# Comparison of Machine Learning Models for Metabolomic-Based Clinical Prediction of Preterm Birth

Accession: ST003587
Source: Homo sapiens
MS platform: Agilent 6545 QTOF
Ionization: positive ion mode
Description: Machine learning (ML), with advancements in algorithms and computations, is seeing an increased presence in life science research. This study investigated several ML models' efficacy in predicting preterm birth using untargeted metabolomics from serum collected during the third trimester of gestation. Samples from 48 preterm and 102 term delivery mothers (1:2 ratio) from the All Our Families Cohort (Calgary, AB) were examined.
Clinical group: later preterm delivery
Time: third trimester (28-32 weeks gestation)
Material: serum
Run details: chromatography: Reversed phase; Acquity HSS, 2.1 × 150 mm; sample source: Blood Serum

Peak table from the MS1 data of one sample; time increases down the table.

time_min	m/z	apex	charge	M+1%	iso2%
4.83	318.164	1.2e3	2	33	-
4.83	788.465	1.1e3	-	-	-
4.83	516.826	5.9e2	2	58	-
4.83	151.075	4.5e2	-	-	-
4.84	191.068	1.5e3	-	-	-
4.84	224.126	6.7e2	-	-	-
4.84	791.456	4.6e2	-	-	-
4.84	203.067	4.6e2	-	-	-
4.84	167.013	4.0e2	-	-	-
4.84	943.989	3.8e2	-	-	-
4.84	169.085	3.7e2	-	-	-
4.85	421.239	2.1e3	1	17	-
4.85	297.180	1.1e3	-	-	-
4.85	483.275	1.1e3	1	29	-
4.85	698.905	6.9e2	-	-	-
4.85	123.080	6.1e2	-	-	-
4.85	837.984	5.1e2	-	-	-
4.85	951.551	4.7e2	-	-	-
4.85	844.491	4.2e2	1	85	-
4.85	455.261	3.6e2	-	-	-
4.85	225.073	2.2e3	-	-	-
4.85	594.343	1.4e3	-	-	-
4.85	942.046	8.2e2	-	-	-
4.85	180.045	7.1e2	-	-	-
4.85	201.111	5.1e2	-	-	-
4.85	497.271	4.1e2	-	-	-
4.85	998.581	4.0e2	-	-	-
4.86	957.572	1.4e3	-	-	-
4.86	754.439	6.8e2	2	49	-
4.86	472.283	5.8e2	-	-	-
4.86	713.412	3.8e2	-	-	-
4.86	545.816	4.0e2	-	-	-
4.86	768.946	3.5e2	-	-	-
4.87	539.311	1.2e3	-	-	-
4.87	951.050	6.9e2	-	-	-
4.87	949.550	6.1e2	-	-	-
4.87	124.533	4.8e2	-	-	-
4.87	973.566	4.2e2	-	-	-
4.87	528.319	3.9e2	-	-	-
4.87	943.048	3.6e2	-	-	-
4.87	846.505	2.0e3	1	46	-
4.87	958.573	8.0e2	-	-	-
4.87	461.292	7.7e2	2	55	-
4.87	972.561	4.7e2	2	91	-
4.87	240.123	4.7e2	-	-	-
4.87	749.448	3.6e2	-	-	-
4.88	229.104	1.9e3	-	-	-
4.88	809.471	7.1e2	2	77	-
4.88	753.937	6.7e2	-	-	-
4.88	998.081	4.8e2	-	-	-
4.88	941.544	9.6e2	-	-	-
4.88	372.224	8.1e2	-	-	-
4.88	317.155	6.5e2	-	-	-
4.88	893.017	4.5e2	2	118	-
4.89	352.164	1.4e3	1	25	-
4.89	958.056	3.8e2	-	-	-
4.89	205.083	3.8e2	-	-	-
4.90	153.055	2.0e3	-	-	-
4.90	181.084	1.8e3	-	-	-
4.90	225.109	1.6e3	-	-	-
4.90	140.107	9.3e2	-	-	-
4.90	950.548	7.8e2	-	-	-
4.90	703.413	7.7e2	-	-	-
4.90	948.549	4.8e2	2	88	-
4.90	239.125	1.2e3	-	-	-
4.90	162.089	7.4e2	-	-	-
4.91	899.531	7.1e2	-	-	-
4.91	997.078	6.4e2	2	120	-
4.91	182.087	4.9e2	-	-	-
4.91	601.350	4.8e2	2	70	-
4.91	902.523	4.4e2	-	-	-
4.91	865.005	5.5e2	-	-	-
4.91	227.089	4.3e2	-	-	-
4.91	704.417	4.1e2	-	-	-
4.92	483.285	7.6e2	-	-	-
4.92	650.879	5.6e2	-	-	-
4.92	595.346	5.0e2	-	-	-
4.92	527.817	4.8e2	-	-	-
4.92	221.078	1.4e3	-	-	-
4.92	199.130	5.1e2	-	-	-
4.92	486.189	5.1e2	-	-	-
4.92	588.407	3.7e2	-	-	-
4.93	865.506	5.7e2	2	67	-
4.93	340.177	1.5e3	2	34	-
4.93	650.379	1.2e3	-	-	-
4.93	900.528	5.3e2	1	69	-
4.94	594.844	1.1e3	-	-	-
4.94	657.375	5.8e2	-	-	-
4.94	583.350	4.4e2	-	-	-
4.94	971.371	4.3e2	-	-	-
4.94	628.393	3.7e2	-	-	-
4.94	774.451	3.6e2	-	-	-
4.95	205.097	8.8e2	-	-	-
4.95	348.206	8.3e2	-	-	-
4.95	435.218	4.8e2	-	-	-
4.95	383.195	4.1e2	-	-	-
4.95	329.156	1.1e3	-	-	-
4.95	976.571	4.4e2	-	-	-
4.95	86.517	3.9e2	-	-	-
4.96	649.877	1.5e3	-	-	-
4.96	705.912	1.2e3	-	-	-
4.96	238.143	1.1e3	-	-	-
4.96	490.320	8.7e2	-	-	-
4.96	761.947	6.8e2	-	-	-
4.96	920.537	5.5e2	2	94	-
4.96	572.360	5.2e2	-	-	-
4.96	178.086	3.6e2	-	-	-
4.96	265.103	7.2e2	-	-	-
4.96	636.370	4.9e2	-	-	-
4.96	169.086	4.7e2	-	-	-
4.96	345.187	4.6e2	-	-	-
4.96	750.452	3.8e2	-	-	-
4.96	815.482	3.7e2	-	-	-
4.97	288.032	1.1e3	-	-	-
4.97	279.181	8.1e2	-	-	-
4.97	359.166	5.7e2	-	-	-
4.97	256.123	4.7e2	-	-	-
4.97	802.477	3.5e2	-	-	-
4.97	109.064	6.1e2	-	-	-
4.97	656.883	4.5e2	-	-	-
4.97	627.894	3.9e2	-	-	-
4.98	465.265	1.1e3	-	-	-
4.98	140.094	1.1e3	-	-	-
4.98	683.426	3.9e2	-	-	-
4.98	208.096	3.7e2	-	-	-
4.98	165.088	1.6e3	-	-	-
4.98	211.130	1.1e3	-	-	-
4.98	706.413	7.0e2	-	-	-
4.98	824.481	4.1e2	-	-	-
4.98	160.957	4.1e2	-	-	-
4.98	976.072	3.8e2	1	82	-
4.98	638.886	3.7e2	-	-	-
4.99	694.417	3.5e2	-	-	-
5.00	271.114	1.4e3	-	-	-
5.00	657.386	3.6e2	-	-	-
5.01	705.411	1.6e3	-	-	-
5.01	179.064	1.1e3	-	-	-
5.01	196.094	9.0e2	-	-	-
5.01	712.418	5.4e2	2	74	-
5.01	956.555	3.9e2	-	-	-
5.01	483.291	3.6e2	-	-	-
5.01	221.114	1.7e3	-	-	-
5.01	175.073	1.3e3	-	-	-
5.01	817.482	9.5e2	-	-	-
5.01	814.480	5.2e2	-	-	-
5.01	323.121	3.6e2	-	-	-
5.02	372.224	6.7e2	-	-	-
5.02	691.412	5.1e2	-	-	-
5.02	105.033	1.5e3	-	-	-
5.02	816.480	1.5e3	2	93	-
5.02	760.945	1.4e3	2	108	-
5.02	872.012	1.2e3	1	62	-
5.02	138.530	5.0e2	-	-	-
5.02	281.032	4.6e2	-	-	-
5.02	231.122	3.6e2	-	-	-
5.03	362.190	1.3e3	2	29	-
5.03	260.038	4.1e2	-	-	-
5.03	219.062	1.4e3	-	-	-
5.03	131.001	5.4e2	-	-	-
5.03	297.130	4.2e2	-	-	-
5.03	122.096	3.8e2	-	-	-
5.04	872.515	1.4e3	2	54	-
5.04	880.515	4.2e2	-	-	-
5.04	111.080	1.1e3	-	-	-
5.04	361.182	7.0e2	-	-	-
5.04	153.091	6.1e2	-	-	-
5.04	279.119	3.6e2	-	-	-
5.05	257.098	1.1e3	-	-	-
5.05	235.093	9.4e2	-	-	-
5.05	114.091	7.8e2	-	-	-
5.05	215.127	6.1e2	-	-	-
5.06	928.048	1.3e3	1	31	-
5.06	287.146	1.0e3	-	-	-
5.06	823.988	4.6e2	-	-	-
5.06	905.530	3.6e2	-	-	-
5.07	879.521	5.9e2	2	65	-
5.07	110.008	3.6e2	-	-	-
5.07	199.094	2.2e3	-	-	-
5.07	767.952	4.5e2	2	125	-
5.07	747.437	4.2e2	-	-	-
5.07	858.503	3.8e2	-	-	-
5.07	850.503	3.6e2	-	-	-
5.08	928.549	8.8e2	-	-	-
5.08	823.485	5.6e2	-	-	-
5.08	219.098	4.9e2	-	-	-
5.08	336.139	3.7e2	-	-	-
5.09	983.080	9.6e2	2	126	-
5.09	177.088	2.0e3	-	-	-
5.09	279.083	9.4e2	-	-	-
5.09	879.019	5.4e2	-	-	-
5.09	159.536	4.2e2	-	-	-
5.09	212.058	3.6e2	-	-	-
5.10	145.070	2.3e3	-	-	-
5.10	239.089	1.9e3	-	-	-
5.10	927.547	1.4e3	-	-	-
5.10	509.291	7.8e2	-	-	-
5.10	935.054	4.8e2	1	59	-
5.10	925.547	3.9e2	-	-	-
5.11	384.203	8.7e2	2	44	-
5.11	124.557	7.8e2	-	-	-
